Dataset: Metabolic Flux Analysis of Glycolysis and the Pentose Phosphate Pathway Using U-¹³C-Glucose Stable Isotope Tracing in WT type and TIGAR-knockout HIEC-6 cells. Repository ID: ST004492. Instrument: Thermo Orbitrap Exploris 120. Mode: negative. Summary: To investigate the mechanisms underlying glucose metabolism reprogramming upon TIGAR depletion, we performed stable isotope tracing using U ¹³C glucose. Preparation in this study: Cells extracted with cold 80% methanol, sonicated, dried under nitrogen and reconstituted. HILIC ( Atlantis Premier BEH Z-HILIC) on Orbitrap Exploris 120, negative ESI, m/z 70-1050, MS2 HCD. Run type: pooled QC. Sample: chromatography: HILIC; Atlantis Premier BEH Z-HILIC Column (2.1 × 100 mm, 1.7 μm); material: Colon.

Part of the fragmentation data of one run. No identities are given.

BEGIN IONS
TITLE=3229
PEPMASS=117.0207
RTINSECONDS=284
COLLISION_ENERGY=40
99.9258 100
117.0206 18
END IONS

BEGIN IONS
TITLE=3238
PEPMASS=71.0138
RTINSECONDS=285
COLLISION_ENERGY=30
65.9978 20
71.0140 100
END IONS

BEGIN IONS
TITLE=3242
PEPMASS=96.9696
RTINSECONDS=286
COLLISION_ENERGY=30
78.9591 100
96.9698 77
END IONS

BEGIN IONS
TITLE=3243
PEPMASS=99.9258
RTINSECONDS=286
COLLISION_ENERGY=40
73.2830 2
99.9259 100
END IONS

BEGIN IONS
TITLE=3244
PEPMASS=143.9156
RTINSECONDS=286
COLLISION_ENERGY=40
61.9885 10
90.0102 6
99.9258 100
117.0208 12
143.9164 10
END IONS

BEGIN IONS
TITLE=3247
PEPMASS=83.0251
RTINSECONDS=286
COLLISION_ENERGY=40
68.0015 6
83.0250 100
END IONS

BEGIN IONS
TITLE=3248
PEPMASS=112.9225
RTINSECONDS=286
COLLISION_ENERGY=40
68.9957 100
85.0295 7
112.9226 25
END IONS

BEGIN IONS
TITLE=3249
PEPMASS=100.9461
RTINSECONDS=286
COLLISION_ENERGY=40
73.0295 9
79.0035 4
100.9462 100
END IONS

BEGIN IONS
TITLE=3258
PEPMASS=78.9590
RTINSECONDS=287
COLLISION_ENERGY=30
52.1563 9
78.9592 100
END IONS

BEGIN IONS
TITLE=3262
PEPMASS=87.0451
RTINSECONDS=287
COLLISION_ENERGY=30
87.0090 36
87.0454 100
END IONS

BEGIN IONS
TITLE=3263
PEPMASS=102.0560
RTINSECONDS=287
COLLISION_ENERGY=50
81.2665 74
89.0037 66
102.0564 100
END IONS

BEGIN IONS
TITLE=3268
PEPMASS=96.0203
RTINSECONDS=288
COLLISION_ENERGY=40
74.0419 2
75.1817 2
96.0204 100
END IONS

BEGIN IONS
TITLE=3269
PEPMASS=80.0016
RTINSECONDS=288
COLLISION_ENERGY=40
52.0001 3
53.5058 2
67.5344 3
69.3121 2
80.0016 100
END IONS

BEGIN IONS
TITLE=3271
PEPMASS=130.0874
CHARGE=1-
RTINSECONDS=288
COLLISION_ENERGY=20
100.8534 1
130.0874 100
END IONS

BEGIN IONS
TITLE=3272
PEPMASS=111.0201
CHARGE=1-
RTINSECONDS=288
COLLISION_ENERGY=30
68.0254 17
111.0204 100
END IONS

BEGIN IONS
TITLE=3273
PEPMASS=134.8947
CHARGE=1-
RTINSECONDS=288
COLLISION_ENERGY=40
66.0098 4
75.0088 3
93.0207 2
99.9259 4
108.0318 2
134.8947 100
END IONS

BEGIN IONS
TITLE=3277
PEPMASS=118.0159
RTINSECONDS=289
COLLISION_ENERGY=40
74.0247 21
90.0098 12
100.9259 100
101.9245 2
118.0158 37
END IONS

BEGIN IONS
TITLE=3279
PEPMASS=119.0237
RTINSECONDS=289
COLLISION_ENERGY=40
61.9885 6
66.0098 65
68.0014 4
72.9603 4
76.9700 64
92.0132 16
93.0209 16
94.9811 11
99.9261 9
101.0065 8
101.9237 100
END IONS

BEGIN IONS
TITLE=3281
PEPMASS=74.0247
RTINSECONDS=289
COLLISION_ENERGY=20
69.9489 2
74.0248 100
END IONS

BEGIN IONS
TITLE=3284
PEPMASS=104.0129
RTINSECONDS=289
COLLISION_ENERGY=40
72.0093 7
74.0248 100
104.0129 34
END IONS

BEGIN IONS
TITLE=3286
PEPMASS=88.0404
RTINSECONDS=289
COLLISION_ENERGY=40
64.3738 4
88.0404 100
END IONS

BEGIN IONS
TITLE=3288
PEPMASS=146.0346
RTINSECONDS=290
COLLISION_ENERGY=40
61.9885 40
66.0098 100
92.0128 11
108.1129 6
117.0209 8
118.0162 30
119.0241 24
146.0350 90
END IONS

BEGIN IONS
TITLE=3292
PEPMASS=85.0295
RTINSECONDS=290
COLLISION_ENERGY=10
57.9933 25
60.9554 22
85.0293 100
END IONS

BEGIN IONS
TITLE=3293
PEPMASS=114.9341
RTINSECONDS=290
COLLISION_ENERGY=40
58.9849 1
80.9659 1
84.9386 2
97.9314 19
99.9256 2
114.9342 100
END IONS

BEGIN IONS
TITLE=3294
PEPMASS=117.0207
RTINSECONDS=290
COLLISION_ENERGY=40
99.9258 100
117.0206 9
END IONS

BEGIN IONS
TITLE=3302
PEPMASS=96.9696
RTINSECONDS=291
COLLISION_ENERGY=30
78.9592 100
96.9696 61
END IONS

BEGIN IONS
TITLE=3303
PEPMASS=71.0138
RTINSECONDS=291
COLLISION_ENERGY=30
58.4007 34
71.0142 100
END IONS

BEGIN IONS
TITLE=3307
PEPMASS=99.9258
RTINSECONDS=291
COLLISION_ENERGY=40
51.2275 2
52.7431 2
54.6266 2
77.4414 2
99.9259 100
END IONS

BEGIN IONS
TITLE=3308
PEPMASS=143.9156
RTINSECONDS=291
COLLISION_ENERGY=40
61.9884 100
80.0628 3
90.0101 5
99.9258 83
117.0210 11
143.9151 13
END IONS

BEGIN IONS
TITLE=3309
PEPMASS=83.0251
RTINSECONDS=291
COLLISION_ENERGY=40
53.4097 4
55.7206 4
68.0015 5
83.0252 100
END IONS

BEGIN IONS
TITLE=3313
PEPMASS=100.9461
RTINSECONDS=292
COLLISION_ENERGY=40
73.0300 5
100.9461 100
END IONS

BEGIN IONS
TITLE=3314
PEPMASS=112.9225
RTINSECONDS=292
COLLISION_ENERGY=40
68.9958 100
76.8940 6
112.9226 36
END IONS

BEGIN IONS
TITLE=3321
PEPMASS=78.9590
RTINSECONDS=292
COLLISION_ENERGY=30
51.8849 8
78.9590 100
END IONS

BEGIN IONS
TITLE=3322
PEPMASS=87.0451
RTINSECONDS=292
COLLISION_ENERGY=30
87.0454 100
END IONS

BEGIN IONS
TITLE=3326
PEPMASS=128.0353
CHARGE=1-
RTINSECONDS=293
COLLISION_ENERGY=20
82.6962 2
128.0354 100
END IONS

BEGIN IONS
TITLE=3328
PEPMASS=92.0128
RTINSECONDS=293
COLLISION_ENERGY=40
65.0148 84
66.0099 100
END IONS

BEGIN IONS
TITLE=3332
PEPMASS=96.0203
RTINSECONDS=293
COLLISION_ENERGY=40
74.4436 2
74.6167 2
81.3316 2
96.0204 100
END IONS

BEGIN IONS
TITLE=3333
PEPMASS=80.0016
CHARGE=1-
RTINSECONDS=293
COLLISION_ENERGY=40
66.5977 2
77.6166 3
80.0016 100
END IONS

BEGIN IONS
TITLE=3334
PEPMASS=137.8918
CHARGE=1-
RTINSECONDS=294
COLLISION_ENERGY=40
54.9611 4
78.8825 4
135.9071 5
137.8918 100
END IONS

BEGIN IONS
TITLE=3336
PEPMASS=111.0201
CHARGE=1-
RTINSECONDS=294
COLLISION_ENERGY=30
68.0257 11
111.0199 100
END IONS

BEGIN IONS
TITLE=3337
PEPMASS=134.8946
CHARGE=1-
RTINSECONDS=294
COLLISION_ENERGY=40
66.0098 4
75.0088 2
93.0207 2
99.9258 5
108.0317 2
134.8947 100
END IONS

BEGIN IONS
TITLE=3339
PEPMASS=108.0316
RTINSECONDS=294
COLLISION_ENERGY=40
66.0098 100
108.0319 93
END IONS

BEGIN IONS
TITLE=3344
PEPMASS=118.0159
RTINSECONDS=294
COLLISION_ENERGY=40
66.0098 3
74.0198 2
74.0247 17
90.0097 13
100.9259 100
118.0159 42
END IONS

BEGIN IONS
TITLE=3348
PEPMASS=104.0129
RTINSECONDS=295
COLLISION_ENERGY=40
67.2550 4
69.8471 4
74.0247 60
104.0129 100
END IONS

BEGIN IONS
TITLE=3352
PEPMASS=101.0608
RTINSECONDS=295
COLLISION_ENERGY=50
59.0138 10
101.0609 100
END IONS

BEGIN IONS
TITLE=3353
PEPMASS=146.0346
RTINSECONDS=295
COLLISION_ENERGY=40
61.9884 37
66.0099 100
72.9492 6
77.8918 6
81.9868 6
82.0034 6
92.0132 14
118.0165 25
119.0242 27
146.0369 82
END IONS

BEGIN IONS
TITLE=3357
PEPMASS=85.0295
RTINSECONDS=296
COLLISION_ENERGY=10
84.9513 8
84.9908 86
85.0044 100
85.0294 7
END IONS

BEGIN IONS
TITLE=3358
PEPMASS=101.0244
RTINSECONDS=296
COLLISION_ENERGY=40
73.0298 100
101.0245 70
END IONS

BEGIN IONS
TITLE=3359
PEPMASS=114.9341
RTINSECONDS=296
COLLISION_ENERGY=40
50.0628 1
84.9387 2
97.9313 23
99.9258 2
103.1049 1
114.9341 100
END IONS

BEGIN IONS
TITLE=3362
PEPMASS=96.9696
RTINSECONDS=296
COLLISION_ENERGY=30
78.9591 100
96.9696 67
END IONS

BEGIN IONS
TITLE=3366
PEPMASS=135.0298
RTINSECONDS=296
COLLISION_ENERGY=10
134.8668 1
134.8948 100
134.9159 1
134.9370 1
135.0300 2
135.0432 3
END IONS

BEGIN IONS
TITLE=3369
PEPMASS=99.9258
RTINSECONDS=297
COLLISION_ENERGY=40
53.9322 2
54.0284 1
55.9135 2
66.9954 2
67.9289 2
76.0985 2
78.0900 2
79.9829 1
84.0322 2
92.0655 2
93.8703 2
94.0299 2
94.9811 2
99.9258 100
END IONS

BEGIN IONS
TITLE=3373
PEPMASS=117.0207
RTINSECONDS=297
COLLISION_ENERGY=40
99.9258 100
117.0204 10
END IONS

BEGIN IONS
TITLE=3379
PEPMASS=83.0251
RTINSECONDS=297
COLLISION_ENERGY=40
66.0784 4
68.0019 5
83.0251 100
END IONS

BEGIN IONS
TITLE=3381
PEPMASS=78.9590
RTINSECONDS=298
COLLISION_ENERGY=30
78.9189 100
78.9590 81
79.0180 8
END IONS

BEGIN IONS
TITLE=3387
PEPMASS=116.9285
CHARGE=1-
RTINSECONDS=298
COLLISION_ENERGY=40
66.0096 2
74.0248 17
90.0098 14
100.9259 100
END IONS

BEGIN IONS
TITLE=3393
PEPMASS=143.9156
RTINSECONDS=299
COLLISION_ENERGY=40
61.9883 100
67.9665 3
83.8757 3
90.0100 5
99.9258 71
117.0209 8
143.9162 8
END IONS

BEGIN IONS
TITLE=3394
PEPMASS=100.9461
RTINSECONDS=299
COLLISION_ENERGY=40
59.0140 6
73.0294 8
100.9461 100
END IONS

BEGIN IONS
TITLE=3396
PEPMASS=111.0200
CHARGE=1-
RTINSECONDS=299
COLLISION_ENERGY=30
71.0417 12
81.9981 12
111.0202 100
END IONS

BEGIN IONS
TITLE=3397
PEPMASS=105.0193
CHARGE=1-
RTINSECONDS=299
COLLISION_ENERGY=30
105.0187 100
END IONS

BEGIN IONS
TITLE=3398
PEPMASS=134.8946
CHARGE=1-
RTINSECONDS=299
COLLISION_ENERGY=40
66.0098 3
75.0088 1
93.0207 2
99.9258 4
108.0315 2
134.8947 100
END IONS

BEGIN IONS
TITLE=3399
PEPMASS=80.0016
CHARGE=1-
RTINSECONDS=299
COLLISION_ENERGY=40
52.4305 3
68.6593 2
75.1909 3
80.0016 100
END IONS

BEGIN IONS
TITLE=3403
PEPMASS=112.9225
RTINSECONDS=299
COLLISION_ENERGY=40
68.9958 100
112.9225 25
END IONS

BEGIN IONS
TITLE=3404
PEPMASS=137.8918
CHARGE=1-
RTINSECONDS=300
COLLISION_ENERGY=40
57.9414 3
94.0510 3
100.9264 3
108.0214 4
137.8919 100
END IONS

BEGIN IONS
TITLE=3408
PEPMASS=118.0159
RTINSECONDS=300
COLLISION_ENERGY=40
66.0098 3
74.0248 12
90.0096 12
100.9260 100
101.9240 2
118.0159 41
END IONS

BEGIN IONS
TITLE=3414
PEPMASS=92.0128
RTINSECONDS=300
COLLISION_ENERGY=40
65.0147 86
66.0100 100
END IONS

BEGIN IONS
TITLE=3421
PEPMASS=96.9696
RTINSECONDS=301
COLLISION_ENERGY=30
78.9591 100
96.9697 69
END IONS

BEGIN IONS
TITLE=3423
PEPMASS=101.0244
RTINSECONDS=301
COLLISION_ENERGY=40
73.0296 100
101.0249 65
END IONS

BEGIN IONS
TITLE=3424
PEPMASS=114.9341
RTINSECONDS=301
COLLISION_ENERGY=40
84.9387 2
86.9546 1
97.9314 21
99.9258 2
114.9342 100
END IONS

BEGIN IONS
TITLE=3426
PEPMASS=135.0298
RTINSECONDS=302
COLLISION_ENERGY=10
134.8671 1
134.8949 100
134.9160 1
134.9366 1
135.0303 2
135.0432 2
END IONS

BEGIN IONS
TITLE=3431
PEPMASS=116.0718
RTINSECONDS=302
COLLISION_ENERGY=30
99.9258 100
116.0718 69
END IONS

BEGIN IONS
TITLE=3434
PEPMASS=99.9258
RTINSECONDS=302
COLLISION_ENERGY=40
52.8846 2
54.6000 2
99.9259 100
END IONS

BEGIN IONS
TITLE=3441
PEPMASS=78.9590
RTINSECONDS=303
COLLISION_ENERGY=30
78.9190 24
78.9592 100
79.0176 4
END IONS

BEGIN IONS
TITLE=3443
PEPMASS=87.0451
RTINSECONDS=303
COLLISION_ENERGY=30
55.8519 28
87.0454 100
END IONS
